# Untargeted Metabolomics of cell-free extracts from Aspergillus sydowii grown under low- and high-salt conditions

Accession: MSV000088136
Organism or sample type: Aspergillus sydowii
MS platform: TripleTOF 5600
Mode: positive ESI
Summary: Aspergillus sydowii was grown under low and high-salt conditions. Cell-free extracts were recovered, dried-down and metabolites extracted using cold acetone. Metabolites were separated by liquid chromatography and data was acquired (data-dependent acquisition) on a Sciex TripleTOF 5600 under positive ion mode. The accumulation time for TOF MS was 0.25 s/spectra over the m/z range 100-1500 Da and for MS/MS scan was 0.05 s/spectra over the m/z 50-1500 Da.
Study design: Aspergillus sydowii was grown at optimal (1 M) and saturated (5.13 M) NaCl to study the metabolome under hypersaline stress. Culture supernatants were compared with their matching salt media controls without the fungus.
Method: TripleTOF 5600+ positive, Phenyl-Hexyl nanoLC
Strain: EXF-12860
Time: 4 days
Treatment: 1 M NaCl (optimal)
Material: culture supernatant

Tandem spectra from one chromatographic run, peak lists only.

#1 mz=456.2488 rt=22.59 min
60.0581,1000  238.1003,119  287.9722,44  374.1057,50  410.1273,157  410.1559,157  410.1945,209  412.2888,210  420.1957,370  456.2538,220

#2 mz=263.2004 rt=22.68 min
99.1170,89  121.0321,393  123.0454,198  139.0388,1000  199.0934,168  217.0709,351  222.1567,89  228.1572,135  245.1531,47

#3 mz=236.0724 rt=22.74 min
118.9484,23  123.0424,99  124.0508,71  136.1207,30  144.0064,41  148.1169,21  148.9374,109  148.9714,73  159.0589,21  164.1488,22  165.0912,22  175.1464,45  176.1499,96  177.0018,23  177.1591,45  177.9895,131  178.1687,80  179.1061,46  180.1124,134  189.9859,35  189.9995,47  190.9916,35  192.1789,24  192.1917,41  194.9367,24  194.9793,125  208.0971,49  208.1678,25  208.1849,61  218.1973,1000  219.0471,287  219.1680,25  236.0755,507

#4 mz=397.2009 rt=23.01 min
69.0339,21  83.0482,38  95.0501,56  101.0240,81  107.0859,70  111.0425,60  113.0593,50  119.0834,212  129.0553,116  131.0307,21  133.0645,376  133.1028,54  135.0795,720  143.0834,31  145.1005,64  149.0956,134  157.1017,87  161.0960,73  171.1157,140  173.0858,21  175.1117,31  199.1112,217  207.1010,1000  217.1204,81  263.1295,459  309.2013,53  315.1610,32  339.1606,77  351.1386,73  351.2307,39  379.1894,56  379.3322,25

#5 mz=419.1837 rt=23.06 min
57.0703,19  71.0877,23  85.1033,30  113.0602,8  127.1446,23  127.1559,6  134.0493,9  149.0226,185  217.0870,7  291.1310,21  293.1687,30  301.0649,9  301.1408,22  323.0241,47  327.2074,32  332.0670,9  337.1330,18  355.1226,14  355.1389,21  357.0644,45  361.2299,29  373.2160,73  373.2787,19  378.1544,63  401.2226,5  419.1812,1000

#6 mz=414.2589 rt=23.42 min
60.0591,20  115.0512,56  119.0845,724  177.0876,34  231.0953,59  235.1245,40  369.2074,1000  372.2513,158  372.2676,100  373.1209,100  373.1591,50  376.3231,151  414.2538,237

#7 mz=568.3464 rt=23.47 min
123.1163,27  124.1115,67  138.1278,53  195.1391,37  256.1539,110  270.1666,189  281.1752,107  288.1830,24  314.1949,55  353.1046,27  354.2277,864  380.2485,48  436.3149,46  559.6143,29  568.3451,1000

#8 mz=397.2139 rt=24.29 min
157.0278,26  158.9765,38  160.9899,45  172.9868,60  175.0083,37  189.0222,42  310.1555,24  310.1753,32  311.1715,54  314.1689,72  315.1634,1000  356.1870,131  361.3074,25

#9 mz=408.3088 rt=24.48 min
81.0187,96  94.0268,56  122.0601,28  130.1614,35  136.0792,32  150.0916,52  164.1052,92  165.1124,25  178.1171,135  179.1324,36  192.1392,89  206.1491,117  220.1716,26  221.1732,464  248.1699,61  250.1765,1000  266.1675,260  266.1844,63  279.2164,75  279.2347,39  280.2273,62  321.1418,28  321.1663,31  362.3018,159  367.1235,22  367.2654,97  406.2985,219

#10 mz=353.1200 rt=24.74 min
57.0725,22  88.0237,27  116.0532,264  148.0254,43  172.1147,1000  204.0871,384  335.2996,27

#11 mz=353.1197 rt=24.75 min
116.0536,325  148.0233,41  172.1144,1000  204.0868,482  317.2680,25  335.2973,25

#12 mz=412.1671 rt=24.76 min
60.0576,1000  116.0493,53  143.1014,22  172.1122,136  204.0818,87  279.2165,184  295.2005,84  313.1678,65  357.8236,46  366.2190,35  366.2386,23  370.9809,35  371.1596,377  376.3111,47

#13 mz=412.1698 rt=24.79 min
60.0582,1000  116.0530,43  172.1156,241  172.1307,105  204.0818,67  227.1819,20  279.2114,84  279.2261,22  281.1700,56  297.2171,58  313.1875,24  352.9563,25  353.1926,101  359.3116,51  367.1186,38  371.1606,354  371.1818,77  376.3110,117  394.1766,53  412.1728,68

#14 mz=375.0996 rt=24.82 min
73.0472,19  75.0435,16  113.0595,44  116.0513,56  171.0137,217  172.1154,194  227.0779,751  269.0004,128  269.9999,93  270.9998,175  283.0636,16  285.0479,19  288.0892,22  297.8354,23  357.0629,25  357.0824,32  358.0578,16  358.0766,20  359.0666,611  375.1052,1000

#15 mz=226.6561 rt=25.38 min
61.0335,183  71.0875,125  89.0609,687  95.0899,24  113.9418,264  136.9761,87  137.9628,58  139.0728,29  140.0036,58  140.9702,147  145.0149,744  154.9650,400  154.9837,92  182.9673,134  183.1317,84  184.8883,168  184.9535,67  185.9218,67  185.9998,269  195.1414,104  206.1414,496  209.1563,1000

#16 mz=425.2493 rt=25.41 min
158.9733,169  175.0075,57  201.0179,95  343.1703,31  343.1941,1000  384.2319,132

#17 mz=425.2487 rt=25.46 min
158.9706,88  160.9911,59  172.9916,68  175.0240,22  187.0079,50  189.0220,81  201.0258,71  257.0876,27  341.1772,61  342.1935,41  343.1967,1000  357.1487,21  361.2069,95  366.1772,21  384.2259,54

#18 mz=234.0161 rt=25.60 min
75.0255,29  111.1153,122  118.9458,34  128.9513,47  129.1249,88  129.1350,33  141.9553,66  141.9835,29  142.9468,35  145.9556,76  146.9434,117  146.9717,172  147.9482,32  155.0726,48  158.9738,331  160.9517,119  160.9926,101  164.9438,40  175.9789,109  176.9815,42  188.0052,66  188.0148,152  188.9856,1000  192.0017,33  192.9193,77  192.9820,351  199.1302,71  199.1709,184  206.0968,149  207.0064,28  213.1532,28  216.0683,42  216.1421,50  217.1066,532  217.1820,121  234.0167,225

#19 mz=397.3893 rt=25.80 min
60.0580,1000  97.1013,44  109.1048,28  163.1555,34  183.0451,48  229.1570,54  233.2210,41  268.2597,29  303.2963,62  315.1646,480  321.3007,32  322.3156,32  329.2378,258  329.2535,169  338.3451,571  338.9847,33  339.3459,245  356.1938,117  361.2964,51  379.1549,52  379.3175,78

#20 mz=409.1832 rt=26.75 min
57.0727,21  116.0521,164  172.1156,1000  204.0872,260  391.3555,74  409.1784,66

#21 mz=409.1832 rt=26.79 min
57.0727,23  116.0528,173  172.1140,1000  204.0881,255

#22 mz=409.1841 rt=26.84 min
57.0719,28  116.0521,161  172.1148,1000  204.0865,274

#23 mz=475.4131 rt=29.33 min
71.0893,33  107.0476,391  149.0591,1000  163.1072,162  163.1160,90  167.0690,219  205.1251,101  439.8133,131
